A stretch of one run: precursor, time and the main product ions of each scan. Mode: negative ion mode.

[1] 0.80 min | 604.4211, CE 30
Main peaks (> 20 %): m/z 604.4287
Other peaks (≤ 20 %): m/z 112.0401 301.2169 302.2166 303.2297 348.1842

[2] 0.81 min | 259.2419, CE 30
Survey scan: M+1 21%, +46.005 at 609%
Main peaks (> 20 %): m/z 78.9190
Other peaks (≤ 20 %): m/z 80.9176 96.9604

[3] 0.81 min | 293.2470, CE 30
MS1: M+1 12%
Main peaks (> 20 %): m/z 79.9562 293.2452
Other peaks (≤ 20 %): m/z 78.9197 80.9165

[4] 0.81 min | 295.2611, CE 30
Main peaks (> 20 %): m/z 78.9185 80.9167

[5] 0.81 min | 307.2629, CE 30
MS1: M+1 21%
Main peaks (> 20 %): m/z 307.2634
Other peaks (≤ 20 %): m/z 289.2516

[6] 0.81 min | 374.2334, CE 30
Main peaks (> 20 %): m/z 80.9190 149.1304 177.8659 256.2390 271.2144 357.1749
Other peaks (≤ 20 %): m/z 59.0133

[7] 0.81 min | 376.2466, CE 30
Main peaks (> 20 %): m/z 126.0560
Other peaks (≤ 20 %): m/z 286.1228 332.1609

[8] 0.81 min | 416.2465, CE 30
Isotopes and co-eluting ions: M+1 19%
Main peaks (> 20 %): m/z 416.2438
Other peaks (≤ 20 %): m/z 78.9187 79.9612 80.9165 114.9363 154.0178 253.2165

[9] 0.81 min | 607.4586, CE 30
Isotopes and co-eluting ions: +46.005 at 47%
Main peaks (> 20 %): m/z 303.2328
Other peaks (≤ 20 %): m/z 259.2395 304.2217 304.2341 305.2395 327.2279 416.2402 607.4579

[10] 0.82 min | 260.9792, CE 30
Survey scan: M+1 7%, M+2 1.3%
Main peaks (> 20 %): m/z 80.9167
Other peaks (≤ 20 %): m/z 78.9193 166.0281 181.0468

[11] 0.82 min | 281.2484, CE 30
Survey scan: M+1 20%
Main peaks (> 20 %): m/z 281.2479
Other peaks (≤ 20 %): m/z 280.3567

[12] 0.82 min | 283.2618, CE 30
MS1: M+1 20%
Main peaks (> 20 %): m/z 283.2636
Other peaks (≤ 20 %): m/z 80.9169 265.2532 281.2428

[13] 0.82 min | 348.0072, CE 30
Main peaks (> 20 %): m/z 78.9194
Other peaks (≤ 20 %): m/z 256.2369

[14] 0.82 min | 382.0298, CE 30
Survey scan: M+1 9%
Main peaks (> 20 %): m/z 80.9168
Other peaks (≤ 20 %): m/z 78.9186 349.2709

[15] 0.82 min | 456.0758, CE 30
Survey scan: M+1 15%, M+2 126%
Main peaks (> 20 %): m/z 78.9196 126.0562
Other peaks (≤ 20 %): m/z 80.9173 161.0682 251.0950 286.1234 332.1639

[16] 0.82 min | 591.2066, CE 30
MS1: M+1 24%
Main peaks (> 20 %): m/z 78.9188 80.9162
Other peaks (≤ 20 %): m/z 253.2112

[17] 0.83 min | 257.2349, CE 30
Main peaks (> 20 %): m/z 96.9582

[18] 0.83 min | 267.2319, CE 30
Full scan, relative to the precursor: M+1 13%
Main peaks (> 20 %): m/z 78.9195 80.9169
Other peaks (≤ 20 %): m/z 149.0063 149.0157 192.0297

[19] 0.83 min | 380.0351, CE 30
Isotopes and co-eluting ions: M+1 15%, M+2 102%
Main peaks (> 20 %): m/z 78.9193
Other peaks (≤ 20 %): m/z 80.9174 196.0580

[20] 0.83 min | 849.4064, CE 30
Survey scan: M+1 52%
Main peaks (> 20 %): m/z 78.9191 80.9170 753.5618
Other peaks (≤ 20 %): m/z 303.2339 752.5826 753.6340 755.5716 849.4058

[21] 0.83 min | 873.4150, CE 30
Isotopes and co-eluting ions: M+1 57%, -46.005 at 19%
Main peaks (> 20 %): m/z 78.9191
Other peaks (≤ 20 %): m/z 753.5473 777.5461 779.5883 873.4138

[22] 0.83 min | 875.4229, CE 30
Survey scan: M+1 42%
Main peaks (> 20 %): m/z 78.9193 80.9173
Other peaks (≤ 20 %): m/z 779.5841 781.5906 875.4349

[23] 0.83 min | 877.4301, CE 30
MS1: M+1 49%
Main peaks (> 20 %): m/z 78.9190 80.9170
Other peaks (≤ 20 %): m/z 781.5826 781.6074 783.6122 877.4350

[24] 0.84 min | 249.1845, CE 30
Main peaks (> 20 %): m/z 248.9792
Other peaks (≤ 20 %): m/z 248.1992

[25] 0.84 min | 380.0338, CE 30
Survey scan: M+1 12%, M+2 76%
Main peaks (> 20 %): m/z 78.9196
Other peaks (≤ 20 %): m/z 61.9900 80.9146 255.2324

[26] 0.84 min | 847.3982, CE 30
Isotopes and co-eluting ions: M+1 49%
Main peaks (> 20 %): m/z 78.9191
Other peaks (≤ 20 %): m/z 80.9175 751.5499 753.5670 847.4026

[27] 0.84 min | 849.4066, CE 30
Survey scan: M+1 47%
Main peaks (> 20 %): m/z 78.9191 80.9170
Other peaks (≤ 20 %): m/z 753.5633 755.5737

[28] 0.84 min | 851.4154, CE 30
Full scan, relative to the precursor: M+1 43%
Main peaks (> 20 %): m/z 78.9191 80.9172
Other peaks (≤ 20 %): m/z 755.5799 757.5930 851.4040

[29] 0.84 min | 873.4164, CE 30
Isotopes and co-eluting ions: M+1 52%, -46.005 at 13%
Main peaks (> 20 %): m/z 78.9192
Other peaks (≤ 20 %): m/z 873.4177

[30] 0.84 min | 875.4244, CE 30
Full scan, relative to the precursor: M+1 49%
Main peaks (> 20 %): m/z 78.9189 80.9170
Other peaks (≤ 20 %): m/z 779.5688 781.6020 875.4226

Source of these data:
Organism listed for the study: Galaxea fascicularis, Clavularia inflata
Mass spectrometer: ABI Sciex 6600 TripleTOF
Study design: Two symbiotic corals, the stony coral Galaxea fascicularis and the soft coral Clavularia inflata, were exposed to acute heat stress (33 °C for 72 h) or kept at 27 °C. Whole holobiont metabolomes were compared to identify lineage-specific thermal responses.
Material: whole coral holobiont
Time: 72 h
Treatment: control (27 °C)
Method: HILIC, negative mode
Data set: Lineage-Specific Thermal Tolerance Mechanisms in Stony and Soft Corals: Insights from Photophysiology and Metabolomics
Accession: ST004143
